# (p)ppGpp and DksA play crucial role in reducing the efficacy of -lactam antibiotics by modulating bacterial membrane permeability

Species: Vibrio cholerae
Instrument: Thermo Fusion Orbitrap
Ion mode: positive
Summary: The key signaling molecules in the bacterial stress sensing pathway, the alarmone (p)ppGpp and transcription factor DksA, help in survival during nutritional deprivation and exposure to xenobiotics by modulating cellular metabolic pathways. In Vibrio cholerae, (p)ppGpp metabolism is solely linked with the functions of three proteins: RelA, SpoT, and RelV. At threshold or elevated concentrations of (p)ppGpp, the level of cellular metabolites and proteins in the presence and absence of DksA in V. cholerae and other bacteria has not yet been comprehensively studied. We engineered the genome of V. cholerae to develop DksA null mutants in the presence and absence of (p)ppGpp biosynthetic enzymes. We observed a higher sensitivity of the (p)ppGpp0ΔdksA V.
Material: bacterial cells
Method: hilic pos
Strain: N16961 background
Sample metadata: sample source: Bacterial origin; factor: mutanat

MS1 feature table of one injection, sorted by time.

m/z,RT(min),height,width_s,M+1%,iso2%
205.0819,6.17,1.3e4,9,-,-
280.0967,6.17,1.2e4,208,-,-
201.1234,6.17,9.9e3,7,-,-
556.0248,6.17,9.5e3,11,-,-
449.1168,6.20,6.9e4,7,-,-
219.0976,6.20,6.7e4,9,-,-
129.0660,6.20,3.8e4,9,-,-
248.9327,6.20,3.6e4,11,-,-
716.2636,6.20,2.9e4,7,-,-
331.0450,6.20,2.8e4,9,-,-
336.1402,6.20,2.8e4,7,-,-
476.9363,6.20,2.6e4,9,-,-
378.0802,6.20,2.4e4,9,-,-
887.1265,6.20,1.4e4,9,-,-
284.1606,6.20,9.8e3,9,-,-
248.9152,6.20,9.7e3,7,-,-
484.1167,6.23,6.4e4,7,-,-
288.2031,6.23,6.1e4,7,-,-
268.9823,6.23,5.8e4,11,-,-
138.0550,6.23,5.5e4,11,-,-
306.9382,6.23,5.0e4,9,-,-
302.0636,6.23,4.9e4,9,-,-
231.0265,6.23,4.1e4,11,-,-
377.9753,6.23,3.7e4,7,-,-
324.0456,6.23,3.6e4,9,-,-
640.0455,6.23,3.4e4,9,-,-
168.0656,6.23,2.8e4,7,-,-
132.0656,6.23,2.2e4,7,-,-
290.9643,6.23,2.1e4,7,-,-
253.0084,6.23,1.8e4,9,-,-
76.0395,6.23,1.6e4,7,-,-
112.8958,6.23,1.3e4,9,-,-
149.0267,6.23,1.2e4,7,-,-
285.0848,6.26,6.6e4,7,-,-
213.0159,6.26,5.6e4,11,-,-
600.0492,6.26,3.6e4,7,-,-
566.9679,6.26,3.2e4,7,-,-
97.0285,6.26,2.6e4,11,-,-
506.9470,6.26,2.1e4,7,-,-
248.0531,6.26,1.9e4,11,-,-
284.0530,6.26,1.8e4,9,-,-
263.1062,6.26,1.0e4,11,-,-
195.0050,6.26,9.8e3,12,-,-
70.0653,6.26,9.3e3,14,-,-
228.0268,6.26,6.4e3,7,-,-
86.0602,6.29,6.8e4,9,-,-
244.1292,6.29,6.5e4,9,-,-
360.0691,6.29,4.4e4,7,-,-
362.0151,6.29,4.2e4,7,-,-
583.4541,6.29,3.9e4,7,-,-
101.0711,6.29,3.8e4,11,-,-
407.1062,6.29,3.3e4,9,-,-
562.0933,6.29,3.3e4,9,-,-
246.0374,6.29,3.1e4,11,-,-
148.0735,6.29,3.1e4,9,-,-
322.1246,6.29,3.0e4,7,-,-
529.0122,6.29,2.8e4,9,-,-
760.9068,6.29,2.1e4,7,-,-
485.0456,6.29,1.8e4,7,-,-
229.0108,6.29,1.8e4,11,-,-
184.0969,6.29,1.6e4,9,-,-
81.0336,6.29,1.3e4,9,-,-
473.0457,6.29,1.2e4,7,-,-
151.0965,6.29,8.2e3,51,-,-
224.0319,6.29,8.0e3,7,-,-
106.0500,6.32,7.5e4,9,-,-
116.0108,6.32,6.7e4,9,-,-
190.1204,6.32,5.2e4,7,-,-
589.0334,6.32,4.2e4,9,-,-
226.1550,6.32,4.1e4,7,-,-
112.0507,6.32,3.8e4,12,-,-
679.0650,6.32,3.3e4,7,-,-
145.0496,6.32,3.2e4,11,-,-
517.0123,6.32,3.0e4,5,-,-
308.0742,6.32,2.9e4,9,-,-
325.1130,6.32,2.8e4,7,-,-
87.0554,6.32,2.6e4,7,-,-
625.1352,6.32,2.5e4,7,-,-
227.0793,6.32,2.3e4,5,-,-
359.0139,6.32,2.0e4,7,-,-
491.0562,6.32,1.9e4,11,-,-
84.0809,6.32,1.7e4,9,-,-
313.0296,6.32,1.6e4,9,-,-
301.1507,6.32,1.6e4,7,-,-
402.0213,6.32,1.3e4,7,-,-
157.0972,6.32,1.3e4,12,-,-
290.0636,6.32,1.1e4,9,-,-
203.0855,6.32,9.8e3,14,-,-
894.9640,6.32,8.3e3,11,-,-
268.1038,6.32,7.8e3,18,-,-
208.1332,6.32,7.1e3,16,-,-
594.9630,6.32,5.5e3,12,-,-
543.0488,6.35,7.7e4,12,-,-
641.1091,6.35,6.5e4,7,-,-
449.1532,6.35,6.5e4,7,-,-
408.0903,6.35,6.3e4,12,19,-
171.1129,6.35,6.3e4,11,-,-
366.0797,6.35,6.3e4,9,-,-
258.1101,6.35,6.3e4,9,-,-
857.0083,6.35,4.3e4,12,-,-
551.0774,6.35,3.8e4,9,-,-
533.0669,6.35,3.1e4,7,-,-
556.3215,6.35,2.8e4,9,-,-
230.1136,6.35,2.2e4,7,-,-
423.0899,6.35,2.2e4,7,-,-
172.0968,6.35,2.1e4,7,-,-
382.1110,6.35,2.1e4,7,-,-
140.9948,6.35,2.0e4,9,-,-
597.9821,6.35,1.9e4,12,-,-
433.0508,6.35,1.7e4,14,-,-
223.0826,6.35,1.4e4,11,-,-
556.1378,6.35,1.3e4,7,-,-
203.0811,6.35,1.1e4,14,-,-
99.0442,6.35,1.1e4,7,-,-
403.2303,6.35,1.0e4,12,-,-
551.1953,6.35,1.0e4,7,-,-
651.1151,6.35,9.9e3,11,-,-
296.9774,6.35,9.3e3,16,-,-
174.0873,6.35,7.7e3,16,-,-
489.0407,6.35,7.2e3,7,-,-
290.2690,6.35,6.9e3,46,-,-
443.1063,6.35,6.8e3,11,-,-
774.0786,6.38,7.9e4,7,25,-
498.0749,6.38,7.1e4,7,-,-
819.0525,6.38,6.8e4,11,22,-
260.0530,6.38,6.4e4,12,-,-
238.0451,6.38,6.0e4,9,-,-
132.1020,6.38,5.9e4,9,-,-
291.0476,6.38,5.7e4,14,-,-
268.0850,6.38,5.4e4,9,-,-
259.0214,6.38,3.2e4,14,-,-
276.0480,6.38,2.6e4,12,-,-
297.2173,6.38,2.4e4,12,-,-
812.0347,6.38,2.2e4,7,-,-
242.0424,6.38,2.1e4,11,-,-
519.0514,6.38,1.9e4,9,-,-
260.1969,6.38,1.7e4,7,-,-
487.2189,6.38,1.7e4,39,-,-
841.0343,6.38,1.6e4,11,-,-
803.0782,6.38,1.5e4,9,-,-
205.1184,6.38,1.2e4,9,-,-
351.0589,6.38,1.1e4,7,-,-
145.1336,6.38,1.0e4,9,-,-
377.2074,6.38,1.0e4,7,-,-
171.0053,6.38,9.5e3,16,-,-
859.0075,6.38,7.3e3,7,-,-
116.0529,6.38,6.2e3,48,-,-
537.1663,6.38,5.9e3,18,-,-
168.0768,6.41,4.0e4,11,-,-
552.0047,6.41,3.8e4,7,-,-
108.0557,6.41,2.0e4,39,-,-
241.0108,6.41,1.5e4,19,-,-
536.0308,6.41,1.4e4,7,-,-
520.0828,6.41,1.2e4,7,-,-
557.0070,6.41,9.4e3,11,-,-
113.0711,6.41,7.1e3,16,-,-
581.0047,6.44,5.3e4,16,14,-
110.0714,6.44,4.0e4,16,-,-
291.9750,6.44,3.9e4,9,-,-
246.1085,6.44,2.7e4,7,-,-
598.9761,6.44,1.6e4,14,-,-
276.0011,6.44,1.4e4,7,-,-
375.2239,6.44,1.3e4,19,-,-
649.9819,6.44,1.2e4,7,-,-
694.9558,6.44,1.1e4,11,-,-
298.0089,6.44,7.8e3,16,-,-
274.1874,6.44,7.6e3,12,-,-
320.9749,6.47,6.2e4,25,-,-
418.9518,6.47,5.3e4,12,-,-
634.9345,6.47,2.8e4,9,-,-
484.2016,6.47,2.2e4,7,-,-
441.1109,6.47,2.1e4,7,-,-
474.2600,6.47,2.0e4,7,-,-
618.9605,6.47,1.9e4,9,-,-
652.8616,6.47,1.4e4,7,-,-
158.1540,6.47,1.3e4,53,-,-
417.1982,6.47,1.2e4,9,-,-
230.0425,6.47,1.2e4,27,-,-
532.9029,6.47,9.3e3,14,-,-
402.9779,6.47,9.0e3,9,-,-
516.9289,6.47,7.2e3,7,-,-
472.8816,6.50,5.6e4,14,-,-
456.9077,6.50,4.0e4,14,-,-
570.8588,6.50,4.0e4,12,-,-
429.1383,6.50,3.8e4,7,-,-
554.8848,6.50,2.7e4,12,-,-
706.7918,6.50,1.9e4,11,-,-
668.8359,6.50,1.6e4,11,-,-
690.8176,6.50,1.5e4,12,-,-
474.8795,6.50,1.2e4,12,-,-
256.8989,6.50,1.0e4,16,-,-
366.9594,6.50,9.2e3,12,-,-
440.9338,6.50,8.8e3,12,-,-
674.8434,6.50,6.1e3,7,-,-
269.2112,6.50,5.4e3,34,-,-
320.1453,6.53,4.8e4,9,-,-
264.0900,6.53,3.7e4,11,-,-
176.8941,6.53,3.4e4,18,-,-
416.9152,6.53,2.7e4,25,-,-
246.0795,6.53,2.4e4,11,-,-
